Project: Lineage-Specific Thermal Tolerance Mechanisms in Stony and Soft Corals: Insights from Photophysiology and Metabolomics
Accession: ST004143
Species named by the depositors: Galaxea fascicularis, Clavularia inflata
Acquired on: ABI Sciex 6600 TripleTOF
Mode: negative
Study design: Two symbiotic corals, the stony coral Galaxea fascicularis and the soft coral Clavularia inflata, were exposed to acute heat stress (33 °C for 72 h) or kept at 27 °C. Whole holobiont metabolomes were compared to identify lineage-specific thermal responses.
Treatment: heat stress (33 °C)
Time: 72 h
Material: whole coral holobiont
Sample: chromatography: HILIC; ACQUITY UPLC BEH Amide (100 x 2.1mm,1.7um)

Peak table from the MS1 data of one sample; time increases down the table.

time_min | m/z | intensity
6.19 | 798.903 | 5.3e6
6.19 | 671.934 | 5.2e6
6.19 | 651.937 | 5.1e6
6.19 | 909.925 | 4.9e6
6.19 | 847.920 | 4.9e6
6.19 | 715.039 | 4.8e6
6.19 | 750.981 | 4.7e6
6.19 | 688.974 | 4.6e6
6.19 | 921.907 | 4.6e6
6.19 | 172.958 | 4.5e6
6.19 | 618.951 | 4.4e6
6.19 | 990.920 | 4.2e6
6.19 | 606.971 | 4.2e6
6.19 | 962.909 | 4.1e6
6.19 | 985.008 | 4.0e6
6.19 | 1114.933 | 4.0e6
6.19 | 354.016 | 3.9e6
6.19 | 851.884 | 3.8e6
6.19 | 291.007 | 3.7e6
6.19 | 724.916 | 3.7e6
6.19 | 1090.972 | 3.7e6
6.19 | 108.007 | 3.7e6
6.19 | 1003.910 | 3.5e6
6.19 | 998.851 | 3.4e6
6.19 | 1072.924 | 3.4e6
6.19 | 1080.854 | 3.4e6
6.19 | 560.978 | 3.3e6
6.19 | 941.904 | 3.3e6
6.19 | 1015.891 | 3.3e6
6.19 | 791.982 | 3.2e6
6.19 | 929.923 | 3.1e6
6.19 | 729.976 | 3.0e6
6.19 | 945.868 | 3.0e6
6.19 | 734.442 | 2.9e6
6.19 | 787.424 | 2.9e6
6.19 | 816.445 | 2.9e6
6.19 | 1097.893 | 2.7e6
6.19 | 804.464 | 2.7e6
6.19 | 826.915 | 2.7e6
6.19 | 942.998 | 2.6e6
